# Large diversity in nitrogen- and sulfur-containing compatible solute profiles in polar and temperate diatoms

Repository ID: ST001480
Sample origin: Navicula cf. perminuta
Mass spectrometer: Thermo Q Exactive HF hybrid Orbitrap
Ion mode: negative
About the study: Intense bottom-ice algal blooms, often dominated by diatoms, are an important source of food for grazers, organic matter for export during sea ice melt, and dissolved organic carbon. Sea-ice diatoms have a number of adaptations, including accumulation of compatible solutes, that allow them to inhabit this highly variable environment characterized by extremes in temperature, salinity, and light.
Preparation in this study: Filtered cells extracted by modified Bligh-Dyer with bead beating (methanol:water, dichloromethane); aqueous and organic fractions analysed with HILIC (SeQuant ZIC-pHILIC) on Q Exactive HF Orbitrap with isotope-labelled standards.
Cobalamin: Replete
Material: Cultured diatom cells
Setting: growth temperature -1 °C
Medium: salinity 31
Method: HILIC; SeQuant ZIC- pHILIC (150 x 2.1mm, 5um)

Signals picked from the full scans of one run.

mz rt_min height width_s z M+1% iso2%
93.008 20.64 5.6e5 4 - - -
97.040 20.64 5.0e5 4 - - -
67.029 20.64 4.3e5 28 - - -
113.035 20.64 3.5e5 9 - - -
76.003 20.64 3.2e5 22 - - -
133.040 20.64 2.9e5 13 - - -
154.061 20.64 2.1e5 37 - - -
117.019 20.64 1.9e5 62 - - -
149.035 20.64 1.3e5 9 - - -
148.961 20.64 1.2e5 25 - - -
199.062 20.64 1.2e5 15 - - -
203.094 20.64 1.2e5 12 - - -
225.089 20.64 1.2e5 15 - - -
142.040 20.64 1.2e5 6 - - -
156.056 20.64 1.1e5 7 - - -
99.008 20.64 1.0e5 6 - - -
196.063 20.66 1.0e5 10 - - -
100.985 20.67 3.3e5 130 - - -
114.055 20.67 3.0e5 10 - - -
256.891 20.67 2.3e5 74 - - -
80.011 20.67 1.4e5 8 - - -
140.965 20.67 1.1e5 9 - - -
94.992 20.69 1.8e5 28 - - -
115.029 20.69 1.5e5 10 - - -
204.089 20.69 1.3e5 8 - - -
158.072 20.69 1.0e5 8 - - -
60.869 20.71 5.7e5 10 - - -
166.957 20.71 1.5e5 24 - - -
364.847 20.71 9.2e4 10 - - -
147.019 20.71 8.5e4 6 - - -
180.958 20.74 1.7e5 34 - - -
87.044 20.74 1.3e5 10 - - -
180.077 20.74 1.2e5 14 - - -
362.855 20.79 1.4e5 13 - - -
61.027 20.80 3.2e5 25 - - -
89.023 20.80 1.6e5 35 - - -
200.094 20.82 1.6e5 11 - - -
141.001 20.82 1.5e5 43 - - -
191.093 20.82 1.5e5 11 - - -
160.062 20.82 1.5e5 11 - - -
147.030 20.82 8.8e4 9 - - -
60.957 20.83 3.4e5 26 - - -
94.004 20.83 2.4e5 23 - - -
74.993 20.83 1.7e5 28 - - -
98.955 20.85 1.8e5 5 - - -
91.021 20.85 1.2e5 17 - - -
61.002 20.87 2.9e5 15 - - -
227.472 20.87 2.3e5 41 - - -
196.935 20.87 2.1e5 33 - - -
115.075 20.87 1.6e5 43 - - -
60.974 20.87 1.6e5 16 - - -
60.975 20.90 1.3e5 8 - - -
118.941 20.91 4.2e5 93 - - -
60.967 20.91 2.1e5 8 - - -
246.930 20.91 1.0e5 10 - - -
61.003 20.93 3.0e5 21 - - -
112.998 20.93 1.6e5 22 - - -
322.863 20.93 1.5e5 14 - - -
244.905 20.93 1.5e5 40 - - -
183.067 20.93 9.9e4 13 - - -
61.027 20.94 2.7e5 10 - - -
264.900 20.94 2.0e5 22 - - -
71.013 20.94 1.7e5 6 - - -
152.917 20.96 2.0e5 83 - - -
123.901 20.96 1.0e5 8 - - -
305.875 20.96 9.5e4 6 - - -
201.078 20.98 2.6e5 19 - - -
74.993 20.98 1.9e5 35 - - -
73.028 20.98 1.8e5 16 - - -
154.061 20.98 1.8e5 12 - - -
158.047 20.98 1.2e5 16 - - -
104.024 20.98 1.2e5 9 - - -
60.869 20.99 5.8e5 18 - - -
114.935 20.99 1.5e5 11 - - -
60.957 21.01 3.2e5 10 - - -
76.003 21.01 2.1e5 16 - - -
61.008 21.01 2.1e5 20 - - -
164.082 21.01 1.8e5 11 - - -
112.039 21.01 1.7e5 23 - - -
80.011 21.01 1.3e5 10 - - -
110.035 21.02 6.3e5 16 - - -
108.019 21.02 5.7e5 12 - - -
186.078 21.02 4.1e5 17 - - -
176.046 21.02 1.8e5 5 - - -
200.094 21.02 1.3e5 10 - - -
177.041 21.02 1.3e5 14 - - -
131.082 21.02 1.1e5 8 - - -
184.062 21.04 1.8e5 30 - - -
294.904 21.04 1.7e5 20 - - -
137.046 21.04 1.4e5 11 - - -
119.060 21.04 1.3e5 13 - - -
200.058 21.04 1.1e5 9 - - -
149.054 21.04 1.0e5 11 - - -
101.035 21.04 9.4e4 10 - - -
262.908 21.06 4.4e5 95 - - -
193.073 21.06 2.5e5 14 - - -
173.083 21.06 2.3e5 10 - - -
151.062 21.06 2.1e5 5 - - -
178.062 21.06 2.1e5 10 - - -
228.089 21.06 1.9e5 55 - - -
84.008 21.06 1.7e5 20 - - -
160.062 21.06 1.6e5 15 - - -
108.039 21.06 1.6e5 21 - - -
141.001 21.06 1.5e5 23 - - -
225.089 21.06 1.5e5 14 - - -
149.035 21.06 1.4e5 6 - - -
191.093 21.06 1.2e5 10 - - -
123.030 21.06 1.2e5 10 - - -
60.979 21.09 1.8e5 19 - - -
296.883 21.09 1.7e5 32 - - -
101.060 21.09 1.1e5 9 - - -
158.072 21.09 9.5e4 8 - - -
85.028 21.09 9.4e4 10 - - -
61.005 21.10 3.0e5 22 - - -
171.012 21.10 1.3e5 22 - - -
190.918 21.13 1.4e5 17 - - -
182.057 21.13 1.4e5 16 - - -
255.901 21.15 1.5e5 16 - - -
394.851 21.17 1.5e5 23 - - -
60.967 21.18 2.6e5 15 - - -
224.906 21.18 2.1e5 97 - - -
100.003 21.18 1.5e5 13 - - -
161.083 21.18 1.3e5 24 - - -
206.163 21.18 1.2e5 19 - - -
99.008 21.18 8.9e4 5 - - -
61.027 21.20 3.6e5 16 - - -
71.013 21.20 2.0e5 15 - - -
258.882 21.20 2.0e5 97 - - -
174.067 21.20 1.9e5 26 - - -
133.059 21.20 1.5e5 5 - - -
149.035 21.20 9.3e4 9 - - -
166.957 21.21 1.5e5 24 - - -
89.023 21.21 1.3e5 4 - - -
328.880 21.23 3.1e5 72 - - -
76.969 21.23 2.8e5 53 - - -
252.893 21.23 1.4e5 6 - - -
140.965 21.25 1.2e5 16 - - -
60.957 21.28 2.6e5 28 - - -
148.961 21.28 1.1e5 17 - - -
69.008 21.30 5.2e5 7 - - -
188.057 21.30 2.4e5 12 - - -
104.024 21.30 2.2e5 9 - - -
210.078 21.30 1.8e5 29 - - -
158.035 21.30 1.2e5 10 - - -
80.011 21.31 1.9e5 18 - - -
166.054 21.31 1.4e5 15 - - -
228.070 21.31 1.4e5 9 - - -
129.091 21.31 1.3e5 5 - - -
191.094 21.33 1.7e5 15 - - -
190.918 21.33 1.1e5 7 - - -
112.985 21.33 1.1e5 11 - - -
219.089 21.34 1.0e5 11 - - -
61.027 21.36 3.0e5 9 - - -
188.939 21.37 3.1e5 20 - - -
61.004 21.37 2.2e5 13 - - -
288.887 21.37 1.8e5 14 - - -
200.094 21.37 9.4e4 11 - - -
146.072 21.39 3.0e5 32 - - -
60.979 21.39 2.2e5 9 - - -
115.029 21.39 1.7e5 13 - - -
94.992 21.39 1.2e5 12 - - -
89.023 21.39 1.0e5 10 - - -
362.856 21.39 1.0e5 4 - - -
156.056 21.39 9.2e4 8 - - -
157.051 21.41 6.3e5 5 - - -
190.073 21.41 3.1e5 17 - - -
191.057 21.41 2.8e5 9 - - -
158.047 21.41 2.5e5 11 - - -
164.082 21.41 2.4e5 17 - - -
216.089 21.41 2.3e5 17 - - -
117.019 21.41 2.2e5 13 - - -
60.978 21.41 2.2e5 12 - - -
203.057 21.41 1.8e5 15 - - -
183.067 21.41 1.6e5 12 - - -
119.060 21.41 1.5e5 17 - - -
174.078 21.41 1.4e5 9 - - -
228.089 21.41 1.3e5 14 - - -
96.056 21.42 2.9e5 6 - - -
133.059 21.42 2.0e5 13 - - -
203.094 21.42 1.5e5 26 - - -
129.055 21.42 1.3e5 7 - - -
204.089 21.42 1.3e5 9 - - -
60.967 21.44 3.0e5 6 - - -
180.958 21.44 2.0e5 18 - - -
114.935 21.44 1.3e5 19 - - -
162.959 21.47 5.0e5 109 - - -
61.005 21.47 2.4e5 6 - - -
285.879 21.47 1.7e5 12 - - -
204.913 21.47 1.5e5 7 - - -
394.852 21.47 1.3e5 11 - - -
140.965 21.47 1.2e5 6 - - -
60.869 21.49 6.0e5 17 - - -
133.051 21.50 6.2e5 7 - - -
159.067 21.50 5.5e5 5 - - -
111.055 21.50 5.0e5 7 - - -
162.067 21.50 4.2e5 7 - - -
187.062 21.50 3.8e5 18 - - -
138.066 21.50 3.7e5 7 - - -
134.071 21.50 2.5e5 7 - - -
165.077 21.50 1.7e5 5 - - -
108.039 21.50 1.5e5 11 - - -
160.062 21.50 1.2e5 6 - - -
174.067 21.52 2.2e5 11 - - -
161.083 21.52 2.0e5 3 - - -
84.027 21.55 2.6e5 6 - - -
